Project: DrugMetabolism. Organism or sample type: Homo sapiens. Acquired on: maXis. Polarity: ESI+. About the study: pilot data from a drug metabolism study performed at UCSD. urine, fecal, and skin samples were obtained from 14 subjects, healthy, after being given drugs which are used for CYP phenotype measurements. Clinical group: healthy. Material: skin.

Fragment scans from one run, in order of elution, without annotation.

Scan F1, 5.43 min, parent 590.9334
87.0389:16.5 | 99.0771:14.5 | 108.0821:29.9 | 117.0868:54.6 | 137.1037:39.5 | 157.1213:11.6 | 175.1277:35.4 | 176.1336:10.0 | 204.1534:24.7 | 233.1726:42.6 | 291.2169:13.9 | 587.4147:99.4 | 588.4182:100.0 | 589.4163:44.4

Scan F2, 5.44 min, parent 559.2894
89.0558:2.4 | 133.0835:2.0 | 177.1104:2.3 | 207.0976:1.5 | 207.1312:1.9 | 283.1784:6.1 | 377.2862:1.4 | 439.3409:1.1 | 479.3953:14.3 | 480.3980:4.2 | 556.4078:2.9 | 557.3441:1.3 | 557.3853:3.7 | 559.2895:100.0

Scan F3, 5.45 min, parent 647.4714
337.1031:2.8 | 527.3947:1.1 | 645.3781:0.5 | 645.4382:0.6 | 647.4706:100.0

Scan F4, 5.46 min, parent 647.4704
337.1043:4.7 | 338.1114:1.1 | 527.3896:1.9 | 528.3943:0.8 | 567.3897:0.7 | 644.4005:0.5 | 644.5267:0.6 | 645.4013:0.9 | 645.4438:1.0 | 647.4711:100.0

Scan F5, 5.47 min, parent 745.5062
171.1318:1.1 | 221.1167:1.1 | 309.2607:1.5 | 329.1024:1.2 | 333.2733:1.1 | 429.2964:1.3 | 429.3713:2.1 | 430.2908:1.1 | 682.5018:1.1 | 731.5101:1.1 | 743.4609:4.2 | 743.5396:1.5 | 743.6110:1.3 | 745.5069:100.0

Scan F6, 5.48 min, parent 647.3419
133.0817:0.7 | 249.1841:0.5 | 309.2768:0.7 | 337.1044:4.6 | 527.3948:1.8 | 528.3973:0.8 | 567.3933:0.6 | 568.4814:0.6 | 643.4648:0.6 | 644.4767:1.3 | 645.3893:0.7 | 645.4396:1.2 | 647.3421:100.0

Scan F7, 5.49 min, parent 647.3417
337.1041:2.4 | 338.1031:0.8 | 527.3922:3.0 | 528.3956:0.8 | 567.4413:0.7 | 644.4623:0.6 | 645.4370:0.9 | 647.3406:100.0

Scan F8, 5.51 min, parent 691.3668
89.0556:0.6 | 133.0846:0.6 | 239.0859:0.5 | 523.3574:0.5 | 571.4172:4.1 | 572.4119:1.2 | 589.4321:0.7 | 687.4985:0.7 | 688.4982:1.7 | 689.4952:6.9 | 691.3665:100.0

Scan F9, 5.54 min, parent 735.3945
265.1644:0.5 | 337.0998:0.9 | 615.4440:2.4 | 616.4507:0.5 | 655.5003:0.7 | 731.4850:1.0 | 731.5320:2.8 | 732.4418:0.6 | 732.5290:3.0 | 733.5181:1.5 | 735.3927:100.0

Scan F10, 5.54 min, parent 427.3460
110.0919:5.2 | 119.0806:3.0 | 135.1155:2.6 | 153.1001:10.1 | 175.1500:2.8 | 177.1623:2.9 | 189.1584:3.1 | 191.1791:3.1 | 201.1622:3.1 | 367.3332:7.4 | 384.3637:3.5 | 425.3417:4.0 | 425.3715:3.3 | 427.3398:100.0

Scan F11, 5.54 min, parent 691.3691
133.0834:2.0 | 239.0776:1.1 | 265.1013:0.9 | 265.1490:0.8 | 337.1027:1.2 | 571.4231:3.5 | 572.4208:1.0 | 611.4959:1.5 | 687.4057:0.8 | 687.5029:2.6 | 688.4277:0.8 | 688.5079:3.9 | 689.4946:2.9 | 691.3668:100.0

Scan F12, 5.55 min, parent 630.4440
117.0865:83.4 | 157.1031:25.2 | 175.1302:68.5 | 186.1223:100.0 | 215.1438:49.2 | 233.1757:35.8 | 244.1612:28.9 | 302.7070:22.1 | 331.2106:22.5 | 389.2477:39.7 | 447.2902:21.4 | 505.3331:22.1 | 563.3768:36.2 | 627.4343:28.7

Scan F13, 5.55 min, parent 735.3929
221.1400:1.2 | 311.2891:1.0 | 337.1048:1.9 | 537.3889:0.9 | 615.4336:3.7 | 634.4611:2.1 | 641.4335:1.1 | 655.4493:1.1 | 655.4754:1.6 | 656.4926:1.0 | 731.5261:4.6 | 732.5216:3.8 | 733.5263:3.7 | 735.3935:100.0

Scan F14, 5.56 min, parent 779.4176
161.1205:1.1 | 337.1056:3.0 | 341.1428:1.4 | 365.1501:1.7 | 464.3608:1.0 | 659.4738:2.8 | 660.4752:1.2 | 677.4849:1.2 | 678.4951:1.8 | 775.5534:7.4 | 776.4835:1.7 | 776.5568:5.7 | 777.5253:5.2 | 779.4204:100.0

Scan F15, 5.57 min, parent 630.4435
81.0282:33.4 | 101.0900:33.1 | 117.0871:70.8 | 157.1002:44.3 | 175.1328:87.5 | 185.1132:42.6 | 186.1214:90.5 | 233.1762:39.4 | 244.1626:100.0 | 273.1845:67.5 | 447.2937:64.9 | 563.3729:42.3 | 621.4167:39.0 | 627.4413:37.1

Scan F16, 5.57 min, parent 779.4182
265.1228:1.0 | 323.1460:1.2 | 337.0974:2.2 | 373.1443:1.1 | 393.2981:1.2 | 422.2906:1.2 | 539.3563:1.5 | 596.5159:1.1 | 700.5584:1.6 | 775.5504:7.8 | 776.4716:2.3 | 776.5557:5.3 | 777.5640:8.4 | 779.4195:100.0

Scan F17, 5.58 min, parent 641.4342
101.0976:3.4 | 118.0931:3.4 | 157.1054:3.4 | 177.1100:3.5 | 243.1609:3.1 | 325.1938:9.8 | 337.1120:4.8 | 380.7482:4.5 | 487.3529:4.6 | 639.3788:9.5 | 639.4262:3.9 | 639.4724:5.6 | 639.5999:5.2 | 641.4359:100.0

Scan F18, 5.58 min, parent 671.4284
177.1128:12.8 | 202.0344:12.5 | 211.1412:12.8 | 215.1478:16.6 | 317.7941:13.1 | 589.4295:20.1 | 667.4998:38.1 | 668.4372:17.6 | 668.4872:29.4 | 668.5215:47.4 | 669.0037:12.8 | 669.4594:31.8 | 669.5136:31.1 | 671.4351:100.0

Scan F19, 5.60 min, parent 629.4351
81.0256:13.4 | 99.0765:6.9 | 115.0711:33.9 | 117.0884:10.6 | 156.0917:9.2 | 157.1219:6.7 | 185.1150:33.0 | 214.1370:19.1 | 233.1752:7.3 | 626.4094:8.6 | 626.9168:7.5 | 627.4046:100.0 | 627.8936:39.2 | 629.4400:15.3

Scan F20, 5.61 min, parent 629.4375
81.0252:13.5 | 115.0712:19.4 | 156.0904:11.4 | 173.1157:8.9 | 175.1287:9.8 | 185.1183:8.7 | 214.1373:18.6 | 215.1407:13.5 | 243.1571:13.3 | 626.4467:9.3 | 626.9138:18.8 | 627.4019:100.0 | 627.9031:43.8 | 629.4355:14.1

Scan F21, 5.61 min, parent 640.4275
188.1083:3.8 | 240.1273:4.1 | 278.2218:4.0 | 325.2024:5.1 | 326.1973:5.3 | 337.1039:7.7 | 627.4737:4.1 | 637.3573:5.9 | 637.4341:14.7 | 637.8976:4.1 | 638.4509:7.4 | 638.5037:7.7 | 638.6216:6.3 | 640.4287:100.0

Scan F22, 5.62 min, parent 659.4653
117.0863:78.8 | 157.1015:41.8 | 175.1315:52.1 | 186.1221:32.2 | 215.1432:34.9 | 233.1840:32.9 | 247.8306:52.7 | 333.1708:32.2 | 337.1076:33.6 | 445.3180:33.6 | 467.3151:47.3 | 505.3359:40.4 | 656.4663:71.9 | 657.4797:100.0

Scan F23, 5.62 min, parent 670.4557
177.1097:16.8 | 226.1171:14.0 | 325.1949:16.5 | 365.1340:18.2 | 426.3906:12.6 | 429.3752:12.3 | 667.3850:27.7 | 667.4587:84.5 | 667.5087:100.0 | 667.7840:23.9 | 667.9020:21.0 | 668.1094:17.5 | 668.4673:35.1 | 668.5082:66.6

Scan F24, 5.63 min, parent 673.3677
139.1112:4.0 | 275.1122:4.1 | 337.1056:5.3 | 353.1731:4.1 | 365.1367:4.8 | 407.2012:4.8 | 670.4561:93.7 | 670.5374:3.8 | 670.9564:100.0 | 671.3955:5.6 | 671.4585:37.6 | 671.5246:4.0 | 671.8107:4.0 | 673.3718:34.6

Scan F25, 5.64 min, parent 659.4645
117.0863:63.9 | 118.0898:19.9 | 175.1301:62.1 | 186.1228:100.0 | 233.1763:35.9 | 244.1643:40.4 | 273.1848:19.2 | 302.2069:18.4 | 302.7062:22.2 | 389.2523:29.3 | 447.2984:18.4 | 656.4702:22.5 | 657.4323:46.0 | 657.4933:42.2

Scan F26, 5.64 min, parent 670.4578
117.0892:2.7 | 175.1313:3.5 | 407.2052:4.7 | 429.0915:2.5 | 529.3468:2.6 | 665.8940:2.6 | 666.4422:3.7 | 667.4588:7.3 | 667.5066:15.6 | 667.7883:4.3 | 668.0565:5.6 | 668.1170:7.8 | 668.5112:9.3 | 670.4570:100.0

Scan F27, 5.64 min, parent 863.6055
89.0556:3.1 | 133.0830:1.9 | 159.1024:2.0 | 255.2281:1.9 | 545.3721:2.1 | 547.3868:2.3 | 780.4625:2.0 | 859.6411:4.8 | 860.0953:1.9 | 860.4963:3.2 | 860.5739:2.2 | 860.6458:3.4 | 861.5880:7.6 | 863.6058:100.0

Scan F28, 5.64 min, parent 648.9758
108.0818:17.5 | 115.0723:4.2 | 117.0871:22.8 | 137.1023:5.4 | 146.1098:4.9 | 175.1320:23.4 | 204.1520:8.3 | 233.1741:17.1 | 337.1052:100.0 | 338.1087:18.7 | 645.4880:6.9 | 646.4564:5.4 | 646.4937:4.7 | 647.4211:8.2

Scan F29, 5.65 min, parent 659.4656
81.0261:27.6 | 101.0915:28.6 | 117.0875:100.0 | 157.1009:53.7 | 157.1174:28.4 | 175.1290:37.7 | 186.1221:83.4 | 215.1432:92.8 | 233.1740:37.7 | 244.1631:26.9 | 273.1887:58.0 | 331.2249:26.9 | 447.2944:34.8 | 657.4606:28.0

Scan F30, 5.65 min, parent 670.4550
137.1017:1.1 | 175.1321:1.5 | 244.1706:1.8 | 331.2247:1.4 | 337.0988:1.3 | 607.3969:1.2 | 667.4526:5.4 | 667.5133:5.0 | 667.7903:4.6 | 668.1295:4.9 | 668.3920:1.7 | 668.4703:3.7 | 668.9397:1.5 | 670.4540:100.0

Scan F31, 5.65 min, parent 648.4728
99.0752:10.7 | 108.0820:22.9 | 117.0870:38.0 | 137.1037:28.4 | 157.1187:7.9 | 175.1316:33.6 | 195.1481:5.2 | 204.1530:13.8 | 233.1740:36.3 | 291.2166:8.4 | 309.2357:4.8 | 337.1053:100.0 | 338.1081:7.2 | 646.4692:5.8

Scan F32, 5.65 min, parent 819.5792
117.0890:1.5 | 153.0908:1.5 | 183.0759:1.6 | 365.1422:3.4 | 381.1214:1.5 | 479.2174:1.7 | 802.4108:1.9 | 815.5798:2.2 | 815.9929:1.5 | 816.4980:1.6 | 816.6185:2.1 | 817.5062:2.4 | 817.5682:3.5 | 819.5771:100.0

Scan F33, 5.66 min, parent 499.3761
149.1244:1.6 | 178.0561:1.6 | 194.1141:1.4 | 355.3395:1.4 | 382.2759:2.5 | 386.2516:1.4 | 417.2377:2.0 | 421.2987:2.3 | 425.3257:2.9 | 439.3258:1.4 | 496.3570:5.3 | 497.2747:2.2 | 497.3582:11.2 | 499.3766:100.0

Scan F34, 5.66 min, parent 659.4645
81.0247:19.6 | 101.0920:20.3 | 117.0871:59.6 | 157.1041:21.1 | 175.1308:40.2 | 186.1223:100.0 | 215.1434:85.6 | 244.1651:45.5 | 273.1833:31.4 | 302.2098:18.2 | 389.2509:25.7 | 505.3359:27.3 | 657.4850:19.1 | 659.4648:16.9

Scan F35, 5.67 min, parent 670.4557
142.1182:0.9 | 175.1331:2.5 | 186.1216:2.2 | 325.1960:1.4 | 365.1302:1.3 | 505.3398:1.3 | 667.4480:7.0 | 667.5031:3.5 | 667.7906:3.0 | 667.8962:1.7 | 667.9813:1.0 | 668.4850:2.6 | 668.5900:1.0 | 670.4543:100.0

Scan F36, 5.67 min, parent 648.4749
99.0777:10.4 | 108.0813:23.5 | 115.0709:15.3 | 117.0871:37.8 | 137.1039:39.2 | 157.1226:10.2 | 166.1251:23.1 | 175.1313:60.0 | 204.1541:27.5 | 233.1735:32.8 | 262.1927:20.5 | 291.2196:10.6 | 337.1051:100.0 | 338.1073:11.2

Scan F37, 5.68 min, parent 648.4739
99.0750:10.6 | 101.0921:8.1 | 108.0816:14.0 | 115.0719:11.4 | 117.0870:28.4 | 137.1053:19.7 | 166.1241:11.2 | 175.1322:27.6 | 195.1479:11.1 | 204.1533:18.3 | 233.1751:23.2 | 337.1044:100.0 | 338.1086:18.8 | 645.4789:6.6

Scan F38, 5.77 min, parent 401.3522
89.0543:36.5 | 121.0968:11.4 | 125.1293:9.3 | 133.0821:19.0 | 149.1309:11.4 | 151.0953:32.9 | 159.1140:15.5 | 163.0714:9.7 | 175.1087:19.1 | 291.2695:13.1 | 365.3169:13.3 | 383.3269:49.9 | 384.3329:23.1 | 399.3083:100.0

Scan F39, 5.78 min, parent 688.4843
117.0867:100.0 | 175.1313:52.5 | 186.1206:77.9 | 215.1429:91.7 | 233.1752:26.4 | 244.1663:45.6 | 273.1849:48.1 | 389.2516:33.2 | 447.2891:34.5 | 505.3368:29.5 | 563.3675:28.3 | 621.4149:30.9 | 685.4618:25.8 | 686.4570:40.4

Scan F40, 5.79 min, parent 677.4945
99.0740:18.0 | 108.0824:36.7 | 115.0703:18.8 | 117.0876:87.8 | 137.1039:36.5 | 157.1213:24.5 | 166.1265:26.7 | 175.1304:100.0 | 204.1538:21.3 | 233.1765:52.0 | 291.2156:21.0 | 337.1068:29.0 | 365.1373:53.4 | 677.4938:18.4

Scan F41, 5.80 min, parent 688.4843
117.0864:35.3 | 157.1018:19.2 | 157.1213:20.8 | 186.1211:47.1 | 215.1441:50.2 | 244.1641:36.3 | 273.1869:32.5 | 447.2928:24.9 | 505.3324:24.5 | 563.3785:20.0 | 621.4179:25.4 | 679.4557:18.8 | 686.4493:100.0 | 686.9542:78.1

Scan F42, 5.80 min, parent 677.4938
99.0755:27.7 | 108.0824:67.7 | 115.0715:35.3 | 117.0875:94.6 | 137.1038:53.2 | 166.1274:48.0 | 175.1307:93.1 | 204.1513:52.9 | 233.1730:69.4 | 262.1957:24.5 | 291.2169:35.5 | 337.1035:55.7 | 365.1358:100.0 | 366.1390:27.1

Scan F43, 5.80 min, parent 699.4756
117.0849:1.0 | 186.1222:1.0 | 193.7731:0.9 | 206.1422:1.0 | 337.1060:1.7 | 389.2505:1.2 | 447.2875:1.2 | 563.3763:0.8 | 679.4562:0.9 | 696.4462:1.5 | 696.5212:0.9 | 696.9944:1.7 | 697.4985:1.8 | 699.4760:100.0

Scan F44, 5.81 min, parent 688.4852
117.0878:58.3 | 157.1006:33.4 | 175.1315:35.6 | 186.1226:86.9 | 215.1452:45.4 | 233.1745:21.2 | 244.1654:58.3 | 273.1874:40.4 | 302.2076:30.5 | 331.2201:20.8 | 389.2484:20.7 | 505.3347:21.7 | 686.4503:100.0 | 686.9544:83.0

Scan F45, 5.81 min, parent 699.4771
115.0689:1.3 | 157.0971:1.5 | 175.1305:0.9 | 215.1445:1.2 | 337.1148:1.5 | 492.2663:0.9 | 680.4585:1.2 | 696.4083:1.2 | 696.4423:1.1 | 696.9664:1.2 | 697.0106:1.4 | 697.4105:0.9 | 697.5114:2.5 | 699.4772:100.0

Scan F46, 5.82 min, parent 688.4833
117.0873:50.3 | 157.1020:29.7 | 175.1307:59.4 | 185.1147:34.6 | 186.1226:100.0 | 215.1416:63.2 | 233.1742:31.3 | 244.1658:45.8 | 273.1852:33.7 | 447.2942:34.8 | 505.3319:29.6 | 679.4608:33.3 | 686.4526:72.7 | 686.9521:53.9

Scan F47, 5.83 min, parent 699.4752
101.0906:1.2 | 324.2475:1.1 | 337.1085:1.8 | 360.2542:1.1 | 389.2518:1.2 | 407.2395:1.0 | 679.5255:1.1 | 695.5637:1.4 | 696.9292:1.2 | 697.0004:1.4 | 697.4579:4.1 | 697.5096:1.7 | 697.9489:1.2 | 699.4750:100.0

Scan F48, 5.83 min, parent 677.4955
87.0395:15.9 | 99.0754:15.6 | 108.0819:42.9 | 117.0863:37.8 | 137.1039:46.7 | 166.1244:18.9 | 175.1307:48.5 | 204.1519:27.2 | 233.1752:30.7 | 262.1973:17.7 | 337.1055:42.0 | 365.1364:100.0 | 366.1373:24.4 | 677.4901:18.3

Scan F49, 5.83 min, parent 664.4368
117.0891:6.1 | 133.0835:4.9 | 144.0694:4.5 | 233.1748:6.9 | 279.9922:5.3 | 345.9057:5.3 | 401.2899:6.7 | 445.3307:4.7 | 660.5110:4.9 | 661.3675:8.7 | 661.3994:11.4 | 661.4760:12.4 | 662.4421:23.9 | 664.4369:100.0

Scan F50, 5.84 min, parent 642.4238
108.0822:4.4 | 117.0895:6.0 | 137.1039:4.3 | 141.1617:3.2 | 166.1234:4.3 | 325.2015:5.0 | 337.1037:2.9 | 338.1141:5.2 | 391.2976:4.4 | 631.4328:3.4 | 639.4460:2.9 | 640.4003:3.8 | 640.4415:7.3 | 642.4238:100.0

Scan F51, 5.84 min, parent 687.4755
81.0261:35.2 | 115.0707:45.0 | 175.1316:54.8 | 185.1160:73.5 | 186.1217:70.5 | 215.1446:56.3 | 244.1656:36.7 | 273.1821:34.1 | 302.2121:35.2 | 387.2378:38.7 | 684.4510:100.0 | 684.9495:84.3 | 685.4547:53.7 | 687.4800:38.9

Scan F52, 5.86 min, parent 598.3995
133.0816:3.7 | 166.0880:3.3 | 176.1459:3.2 | 177.1089:4.3 | 197.0049:4.2 | 210.1106:4.8 | 243.1456:5.2 | 283.2744:3.3 | 311.2557:3.2 | 488.3326:3.2 | 515.3840:3.8 | 595.4203:3.8 | 596.4330:10.7 | 598.4022:100.0

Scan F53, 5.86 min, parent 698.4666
157.0960:6.2 | 185.1142:6.0 | 337.1076:28.7 | 370.2104:5.5 | 495.2182:6.7 | 663.4532:7.0 | 691.8652:6.2 | 695.4056:10.2 | 695.4484:12.6 | 695.5013:15.9 | 695.5503:5.9 | 696.4380:7.7 | 696.4840:5.7 | 698.4693:100.0

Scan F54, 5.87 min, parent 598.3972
85.0979:2.9 | 134.0863:2.7 | 277.2196:2.6 | 311.2543:2.9 | 339.1059:5.0 | 347.2116:2.6 | 427.3055:3.9 | 565.3931:2.7 | 582.4573:2.6 | 595.3565:4.2 | 595.4544:6.5 | 596.3169:3.1 | 596.4300:4.2 | 598.3969:100.0

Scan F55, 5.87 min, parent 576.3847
133.0796:2.7 | 188.0999:3.8 | 195.0854:2.5 | 261.1054:2.9 | 264.2376:2.7 | 279.0529:2.5 | 333.2055:2.5 | 337.1112:5.4 | 357.2570:3.1 | 437.2253:3.1 | 559.3065:3.3 | 573.3039:4.0 | 574.3998:3.8 | 576.3856:100.0

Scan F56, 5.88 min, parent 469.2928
97.0996:2.5 | 133.0810:3.9 | 137.0927:2.6 | 153.1674:2.3 | 163.1044:2.5 | 187.0349:6.5 | 201.0944:2.2 | 299.1176:2.3 | 327.1926:3.8 | 348.2010:2.9 | 466.3937:3.7 | 467.3448:11.5 | 467.3837:13.0 | 469.2912:100.0

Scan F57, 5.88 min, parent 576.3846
121.1020:7.6 | 221.1359:7.4 | 261.1094:7.2 | 277.2157:20.1 | 278.2202:7.2 | 295.1957:7.4 | 295.2359:11.2 | 313.2405:10.4 | 337.1107:17.3 | 357.2678:8.0 | 437.2341:7.0 | 561.4946:13.7 | 574.4460:8.8 | 576.3860:100.0

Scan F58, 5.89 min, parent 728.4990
99.0781:3.8 | 137.1040:3.9 | 157.0999:3.2 | 337.1053:76.5 | 338.1046:12.3 | 413.2718:2.9 | 679.4578:3.5 | 700.0590:3.1 | 724.9619:8.7 | 725.4029:3.2 | 725.4826:4.2 | 726.0288:3.3 | 726.5281:4.9 | 728.4978:100.0

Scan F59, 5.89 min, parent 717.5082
117.0868:87.6 | 175.1271:49.0 | 186.1198:56.9 | 215.1443:38.8 | 233.1739:42.4 | 244.1652:100.0 | 273.1847:46.6 | 302.2075:42.4 | 360.2529:24.7 | 447.2922:30.7 | 505.3347:29.4 | 506.3400:26.9 | 563.3748:37.7 | 715.5386:51.7

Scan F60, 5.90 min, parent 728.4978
337.1049:84.7 | 338.1072:21.2 | 413.2628:4.2 | 725.5135:5.1 | 728.4955:100.0
